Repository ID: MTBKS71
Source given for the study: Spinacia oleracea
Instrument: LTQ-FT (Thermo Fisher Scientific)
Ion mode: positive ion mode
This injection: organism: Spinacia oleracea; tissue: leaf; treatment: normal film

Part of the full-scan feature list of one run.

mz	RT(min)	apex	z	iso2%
598.156	20.03	1.9e4	-	-
707.093	20.03	1.8e4	-	-
598.078	20.03	1.6e4	-	-
707.184	20.03	1.3e4	-	-
860.182	20.03	1.1e4	-	-
602.825	20.03	9.6e3	-	-
1059.995	20.03	9.0e3	-	-
691.058	20.06	3.1e4	-	-
614.280	20.06	3.0e4	-	-
789.779	20.06	2.5e4	-	-
921.402	20.06	1.9e4	-	-
502.594	20.06	1.9e4	-	-
862.998	20.06	1.7e4	-	-
368.570	20.06	1.4e4	-	-
374.145	20.06	1.4e4	-	-
971.497	20.06	1.2e4	-	-
777.701	20.06	1.1e4	1	-
970.748	20.06	1.0e4	-	-
598.001	20.10	3.1e4	-	-
971.249	20.10	3.0e4	-	-
597.923	20.10	2.1e4	-	-
1382.075	20.10	1.8e4	-	-
1109.569	20.10	1.5e4	-	-
647.417	20.10	1.4e4	-	-
308.001	20.10	1.3e4	-	-
1109.856	20.10	1.2e4	-	-
971.622	20.10	1.2e4	-	-
425.279	20.10	1.2e4	-	-
764.608	20.10	1.1e4	3	-
812.609	20.10	9.1e3	-	-
597.770	20.10	8.7e3	-	-
812.711	20.10	8.4e3	-	-
648.169	20.13	2.6e4	-	-
706.181	20.13	1.7e4	-	-
863.890	20.13	1.6e4	-	-
1109.999	20.13	1.4e4	-	-
1007.716	20.13	1.2e4	-	-
776.699	20.13	1.2e4	-	-
970.875	20.13	1.1e4	-	-
368.584	20.13	9.8e3	-	-
859.807	20.13	8.5e3	-	-
777.074	20.13	8.1e3	-	-
982.781	20.13	7.6e3	-	-
1109.711	20.16	1.0e4	-	-
707.907	20.16	9.4e3	-	-
778.599	20.16	8.9e3	-	-
641.220	20.19	1.3e4	-	-
308.001	20.19	1.1e4	-	-
1017.386	20.19	8.7e3	-	-
381.036	20.19	8.4e3	-	-
541.281	20.22	9.9e3	-	-
236.184	20.25	2.3e4	-	-
614.255	20.25	2.1e4	-	-
657.168	20.25	1.5e4	-	-
680.225	20.25	1.4e4	-	-
411.129	20.25	1.3e4	-	-
502.575	20.25	1.2e4	-	-
368.556	20.25	9.5e3	-	-
833.521	20.25	8.2e3	-	-
1127.314	20.28	1.8e4	1	-
502.586	20.28	1.5e4	-	-
983.035	20.31	1.2e4	-	-
982.368	20.31	7.7e3	-	-
906.132	20.34	2.9e4	-	-
892.338	20.34	2.9e4	2	-
649.977	20.34	2.4e4	1	-
614.271	20.34	2.2e4	-	-
595.227	20.34	2.1e4	3	-
1020.376	20.34	1.6e4	-	-
394.888	20.34	1.5e4	-	-
713.972	20.34	1.4e4	-	-
714.253	20.34	1.3e4	-	-
951.951	20.34	1.3e4	-	-
539.601	20.34	1.1e4	-	-
269.801	20.34	1.1e4	-	-
215.843	20.34	1.0e4	-	-
795.523	20.34	1.0e4	-	-
716.171	20.34	8.4e3	-	-
266.233	20.34	7.6e3	-	-
716.374	20.34	7.6e3	-	-
595.478	20.38	3.0e4	-	-
595.311	20.38	2.8e4	3	-
1019.957	20.38	2.8e4	-	-
714.874	20.38	2.8e4	1	-
649.886	20.38	2.7e4	-	-
1019.816	20.38	2.4e4	-	-
893.216	20.38	2.3e4	-	-
549.672	20.38	2.2e4	-	-
789.790	20.38	1.7e4	-	-
1020.530	20.38	1.7e4	-	-
951.236	20.38	1.6e4	-	-
951.669	20.38	1.6e4	-	-
549.826	20.38	1.5e4	-	-
951.382	20.38	1.5e4	-	-
793.190	20.38	1.5e4	-	-
595.811	20.38	1.3e4	-	-
895.634	20.38	1.2e4	-	-
460.719	20.38	1.2e4	-	-
895.382	20.38	1.1e4	-	-
359.738	20.38	9.4e3	-	-
892.205	20.38	9.3e3	-	-
368.576	20.38	9.1e3	-	-
893.164	20.38	7.8e3	-	-
540.613	20.41	2.8e4	-	-
1020.390	20.41	2.6e4	-	-
691.034	20.41	2.2e4	-	-
714.973	20.41	2.0e4	1	-
894.715	20.41	1.7e4	-	-
794.192	20.41	1.4e4	-	-
1019.670	20.41	1.3e4	1	-
539.594	20.41	1.2e4	-	-
649.411	20.41	9.9e3	-	-
982.700	20.41	8.5e3	-	-
651.249	20.41	8.0e3	-	-
595.728	20.44	2.7e4	-	-
379.039	20.44	2.7e4	-	-
649.156	20.44	1.6e4	-	-
549.749	20.44	1.5e4	-	-
651.159	20.44	1.3e4	-	-
549.595	20.44	1.1e4	-	-
812.419	20.44	1.1e4	-	-
309.998	20.44	8.4e3	-	-
1108.066	20.44	7.8e3	-	-
874.374	20.47	3.2e4	-	-
874.123	20.47	3.0e4	2	-
873.872	20.47	1.6e4	-	-
697.293	20.47	1.4e4	-	-
502.567	20.47	1.1e4	-	-
894.839	20.47	1.0e4	-	-
460.688	20.47	9.4e3	-	-
249.206	20.50	9.5e3	-	-
691.019	20.53	2.5e4	-	-
863.122	20.53	2.2e4	2	-
595.563	20.53	1.7e4	-	-
425.246	20.53	1.5e4	-	-
963.696	20.53	1.4e4	-	-
812.424	20.53	7.8e3	-	-
715.971	20.56	1.2e4	-	-
1207.011	20.59	1.5e4	-	-
552.841	20.63	2.8e4	-	-
789.765	20.63	2.7e4	-	-
1105.648	20.63	2.2e4	-	-
460.704	20.63	2.0e4	-	-
921.388	20.63	1.9e4	-	-
394.889	20.63	1.9e4	-	-
502.585	20.63	1.8e4	-	-
425.265	20.63	1.6e4	-	-
269.139	20.63	9.8e3	-	-
268.080	20.66	2.4e4	-	-
841.184	20.66	2.1e4	-	-
1211.533	20.66	2.1e4	2	-
268.076	20.66	1.9e4	-	-
552.826	20.66	1.8e4	-	-
820.255	20.66	1.6e4	-	-
502.573	20.66	1.5e4	-	-
825.211	20.66	1.4e4	-	-
425.258	20.66	1.3e4	-	-
822.202	20.66	1.3e4	-	-
1411.508	20.66	1.2e4	-	-
614.279	20.69	3.0e4	-	-
789.783	20.69	2.3e4	-	-
394.899	20.69	1.9e4	-	-
425.277	20.69	1.9e4	-	-
267.746	20.69	1.8e4	-	-
502.594	20.69	1.8e4	-	-
368.573	20.69	1.2e4	-	-
308.001	20.69	1.1e4	-	-
1078.678	20.69	9.8e3	-	-
1161.656	20.69	9.0e3	-	-
345.537	20.69	8.3e3	-	-
691.035	20.72	2.7e4	-	-
857.275	20.72	2.6e4	-	-
614.256	20.72	2.5e4	-	-
789.750	20.72	2.0e4	-	-
754.257	20.72	1.8e4	-	-
614.247	20.72	1.7e4	-	-
394.881	20.72	1.5e4	-	-
460.697	20.72	1.5e4	-	-
537.209	20.76	3.0e4	-	-
328.589	20.76	2.0e4	-	-
425.251	20.76	1.1e4	-	-
541.282	20.76	9.7e3	-	-
642.241	20.79	1.6e4	-	-
986.486	20.79	9.3e3	-	-
983.366	20.85	9.6e3	-	-
394.893	20.89	1.5e4	-	-
1089.859	20.89	8.1e3	-	-
717.229	20.93	1.5e4	-	-
308.001	20.93	8.9e3	-	-
734.256	20.93	8.8e3	-	-
1047.467	20.96	2.9e4	-	-
924.356	20.96	2.1e4	-	-
979.275	20.96	1.8e4	-	-
1047.335	20.96	1.4e4	-	-
394.883	20.96	1.2e4	-	-
1122.432	20.96	1.1e4	-	-
924.414	20.96	9.3e3	-	-
425.093	20.99	2.3e4	-	-
665.309	20.99	2.1e4	-	-
552.833	20.99	1.8e4	-	-
